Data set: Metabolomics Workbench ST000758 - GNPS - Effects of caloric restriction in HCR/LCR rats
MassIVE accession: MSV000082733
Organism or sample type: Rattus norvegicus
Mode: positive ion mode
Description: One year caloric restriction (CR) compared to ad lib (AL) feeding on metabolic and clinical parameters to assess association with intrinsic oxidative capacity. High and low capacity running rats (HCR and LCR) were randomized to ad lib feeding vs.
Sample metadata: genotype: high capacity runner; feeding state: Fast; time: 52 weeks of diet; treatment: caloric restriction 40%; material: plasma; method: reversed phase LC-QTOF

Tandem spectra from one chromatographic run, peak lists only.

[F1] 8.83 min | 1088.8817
strong (>30%): 369.3514 370.3541 698.6047 1088.8771
medium (5-30%): 293.2115 311.2186 371.3605 663.5693 680.5703 681.5692 696.5914 697.5946
weak (<5%): 312.2238 702.5497

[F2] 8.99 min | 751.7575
strong (>30%): 710.3840 751.7624
medium (5-30%): 59.0628 88.1137 102.1280 369.3553 370.3536 397.3876 398.3843 694.3549 702.5543 709.3783
weak (<5%): 632.6284

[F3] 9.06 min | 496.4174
strong (>30%): 283.1743 414.2656 479.3907 496.4185
medium (5-30%): 88.1158 89.0587 133.0825 133.0906 177.1141 184.0764 414.2782 479.4730
weak (<5%): 59.0611 177.1077 399.3178

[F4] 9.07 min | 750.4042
strong (>30%): 709.3766
medium (5-30%): 88.1129 397.3815 750.4052
weak (<5%): 369.3457

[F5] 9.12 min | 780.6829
strong (>30%): 780.6804
medium (5-30%): 102.1274 745.6216
weak (<5%): 195.0144 255.0547 493.3468 509.3387 763.6275 778.1452

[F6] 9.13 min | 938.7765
strong (>30%): 903.7408 938.7689
medium (5-30%): 575.4993 576.5016 577.5118 601.5146 623.5013 647.5068
weak (<5%): 311.2347 337.2668 531.3933

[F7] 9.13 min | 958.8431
strong (>30%): 958.8417
medium (5-30%): 88.1126 577.5189 631.4798 631.5663 641.5140 923.7568
weak (<5%): 243.2099 369.3534 578.5244 599.5087 603.5261 605.5470 629.4824 630.4814 630.5665 639.4946 659.5291 661.5280 667.5128 712.5725 771.6470 923.7272 941.7166 941.7426 941.7859

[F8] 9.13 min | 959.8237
strong (>30%): 88.1138 924.7761
medium (5-30%): 89.1177 369.3581 629.5427 631.5663 862.6452 899.6297 906.7725

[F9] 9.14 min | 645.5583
strong (>30%): 369.3510 645.5662
medium (5-30%): 277.2184 367.3369

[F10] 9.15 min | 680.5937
strong (>30%): 369.3484 645.5579 663.4534
medium (5-30%): 367.3356 495.2626 551.3267 607.3906

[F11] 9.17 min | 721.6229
strong (>30%): 369.3509 370.3544 721.6190
medium (5-30%): 59.0625 580.5455 704.5606
weak (<5%): 161.1357 215.1740 233.2258 243.2076 314.1482 317.2078 318.2134 335.2244 336.2264 451.2079 686.5831 686.6179 704.5867

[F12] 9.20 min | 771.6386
strong (>30%): 771.6332
medium (5-30%): 59.0631 709.5361 711.5656 712.5573 754.5388
weak (<5%): 325.2050 343.2154 369.3577 369.3889 403.2335 413.3472 706.4615 713.5710 713.6012

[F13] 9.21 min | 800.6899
strong (>30%): 391.2861 392.2886 800.6859
medium (5-30%): 88.1129 149.0240 150.0262 168.0386 279.1559 335.2068 393.2888 687.5760 740.5168
weak (<5%): 111.0935 167.0307 261.1426 696.5872 764.5475

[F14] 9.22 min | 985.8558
strong (>30%): 985.8529
medium (5-30%): 367.3320 369.3514 604.5496 711.5646 932.7601 968.6966 968.7296
weak (<5%): 88.1123 89.1171 296.1801 304.2374 370.3584 631.5697 633.6285 881.5628

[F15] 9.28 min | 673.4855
strong (>30%): 369.3516 370.3540 371.3581
medium (5-30%): 303.2316 304.2364 368.3345 638.6223

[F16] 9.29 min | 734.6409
strong (>30%): 734.6375
medium (5-30%): 369.3494
weak (<5%): 70.0473 184.0829 205.1928 243.2254 303.2142 327.0820 344.3039 391.2898 396.3690 397.3758 609.2688 627.2571 671.5625 671.5859 699.5891 716.6227

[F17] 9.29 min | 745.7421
strong (>30%): 88.1130 745.7407
medium (5-30%): 687.5670

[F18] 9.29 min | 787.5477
strong (>30%): 341.1779 359.1887
medium (5-30%): 184.0724 343.1928 369.3506 490.3848 690.5177 732.5385 734.5751
weak (<5%): 185.0723

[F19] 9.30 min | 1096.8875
strong (>30%): 369.3508 671.5704 706.6110
medium (5-30%): 303.2302 367.3361 391.2814 1096.8802

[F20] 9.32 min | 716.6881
strong (>30%): 716.6932
medium (5-30%): 59.0623 699.5898
weak (<5%): 59.0831 88.1131 161.1345 319.2274 367.3335 369.3393 369.3579 370.3517 374.9902 383.3678 391.2801 601.5234 609.2499

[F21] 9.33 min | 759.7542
strong (>30%): 102.1285 759.7538
medium (5-30%): 184.0750 337.2449 369.3513 696.5865 697.6086 699.5858

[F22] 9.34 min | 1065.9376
strong (>30%): 391.2834 640.6267
medium (5-30%): 149.0240 279.1589 401.1924 675.6591 687.5618 1030.8926 1065.9392
weak (<5%): 360.3512

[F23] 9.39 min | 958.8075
strong (>30%): 631.4921 659.5228
medium (5-30%): 59.0636 88.1129 293.2078 369.3425 605.5502 629.4737 631.5578 631.5801 641.5012 687.5604 688.5540 905.7595 923.7584 941.7327 941.7880
weak (<5%): 603.5347 749.4882 821.4766 955.7571

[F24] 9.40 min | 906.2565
strong (>30%): 906.2533
medium (5-30%): 355.0690 429.0875
weak (<5%): 221.0831 266.9979 281.0510 295.1050 341.0158 359.0242 415.0394 503.1003 577.1250 578.5168 632.4873 651.1508 870.7581 889.2303

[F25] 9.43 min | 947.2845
strong (>30%): 947.2896
medium (5-30%): 59.0628 887.5377
weak (<5%): 88.1151 102.1289 619.4975 619.5467 631.4614 647.5191 659.5244 659.5508 663.5584 665.5187 709.5201 779.1354 881.7681 911.7578 911.7940

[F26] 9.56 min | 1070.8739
strong (>30%): 295.2274 369.3515 663.5685
medium (5-30%): 277.2140 663.4581 1070.8834
weak (<5%): 680.6031

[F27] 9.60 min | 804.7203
strong (>30%): 413.2651 414.2697 804.7091
medium (5-30%): 88.1126 369.3485 744.5714 762.6324
weak (<5%): 719.5002 746.5490

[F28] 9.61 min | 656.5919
strong (>30%): 365.3170 383.3314 656.5940
medium (5-30%): 309.0488 369.3564 439.3773 467.4104 591.3823 621.4135 639.5612
weak (<5%): 131.0862 281.0171

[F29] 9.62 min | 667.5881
strong (>30%): 383.3257 384.3340 385.3369 667.5894
medium (5-30%): 278.2243 296.2307 369.3561 370.3513 371.3623 650.5580
weak (<5%): 650.6341

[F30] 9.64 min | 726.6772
strong (>30%): 88.1123 397.3906 453.3965 467.4118 481.4250 495.4438 509.4517 691.6548
medium (5-30%): 59.0648 358.2178 369.3542 383.3181 383.3623 398.3794 399.3949 413.2599 414.2571 439.3738 453.3513 467.4380 509.4087 523.4670 551.4918 565.5266 685.4406 690.6494 708.5921 709.6125

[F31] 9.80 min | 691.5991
strong (>30%): 397.3820 691.5967
medium (5-30%): 295.2270 369.3527 370.3578
weak (<5%): 277.2157 323.2626 413.2661 674.4921

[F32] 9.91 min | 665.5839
strong (>30%): 369.3525 665.5773
medium (5-30%): 147.1186 297.2397 367.3304 383.3312 647.5734 648.5458 648.6746
weak (<5%): 245.0928 370.3512 578.4235

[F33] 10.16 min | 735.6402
strong (>30%): 735.6380
medium (5-30%): 59.0625
weak (<5%): 88.1124 613.2767 617.1800 718.7495

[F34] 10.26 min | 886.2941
strong (>30%): 581.8336 886.2955
medium (5-30%): 613.8917 867.8328 877.7279
weak (<5%): 580.8392 582.8327 612.8733 614.8887

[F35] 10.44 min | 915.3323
strong (>30%): 610.8726 611.8792 915.3327
medium (5-30%): 612.8853 613.8898
weak (<5%): 609.8643

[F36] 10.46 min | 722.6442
strong (>30%): 722.6386
medium (5-30%): 153.0923 369.3430 485.4004 499.4086 513.4227 705.6021 705.6324
weak (<5%): 137.1330 149.1337 175.1092 177.0940 189.1182 191.1109 191.1783 205.1278 205.1905 247.1699 247.2409 255.1784 293.2849 393.3217 445.3625 445.3863 539.4505 609.5263 623.5278 705.4750

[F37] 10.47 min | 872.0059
strong (>30%): 537.4829 811.5759

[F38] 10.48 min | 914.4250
strong (>30%): 609.8660 610.8726 611.8783 612.8839
medium (5-30%): 608.8616 613.8884

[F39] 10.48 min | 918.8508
strong (>30%): 613.8907
medium (5-30%): 612.8845 614.8952

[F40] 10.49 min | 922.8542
strong (>30%): 613.8879 616.8929 618.6182 634.8647
medium (5-30%): 617.9016 633.8508 922.8661

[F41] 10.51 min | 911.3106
strong (>30%): 911.3069
medium (5-30%): 606.8473 607.8564 608.8560 609.8662 610.8726 611.8781
weak (<5%): 605.8341 607.9037 612.8851 612.9028 613.8838 905.7446

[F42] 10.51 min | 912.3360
strong (>30%): 607.8505 608.8586 609.8640 610.8694 611.8786
medium (5-30%): 606.8423 612.8792 613.8919

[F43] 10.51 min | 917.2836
strong (>30%): 612.8848 613.8912
medium (5-30%): 611.8769
weak (<5%): 614.8932

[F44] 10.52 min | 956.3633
strong (>30%): 956.3611
medium (5-30%): 59.0620 939.7444
weak (<5%): 629.5582 897.6704 939.7733 939.8028

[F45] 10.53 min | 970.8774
strong (>30%): 970.8716
medium (5-30%): 88.1115 639.2925 845.5532 863.5659 875.5659 893.6324 905.6059 935.6656 935.7031
weak (<5%): 59.0605 621.2850 653.3528 791.5842 863.5217 905.6412

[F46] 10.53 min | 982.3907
strong (>30%): 965.7338 982.4034
medium (5-30%): 88.1135 291.2316 656.4626 919.6041 964.7099 964.7503 979.1108

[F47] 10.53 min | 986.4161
strong (>30%): 986.4156
medium (5-30%): 88.1127
weak (<5%): 89.1133 983.2488

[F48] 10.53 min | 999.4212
strong (>30%): 999.4240
medium (5-30%): 100.1127 102.1295 371.0999
weak (<5%): 939.5670

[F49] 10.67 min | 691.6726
strong (>30%): 369.3511 370.3549

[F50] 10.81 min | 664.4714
strong (>30%): 496.2634 647.5371
medium (5-30%): 102.1332 124.9705 320.1877 369.3554 404.0219 495.2554 552.3263 563.3979 563.4300 577.4150 608.3770 608.4012 629.5281 647.6694
weak (<5%): 103.1377

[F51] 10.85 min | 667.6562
strong (>30%): 369.3511 370.3549
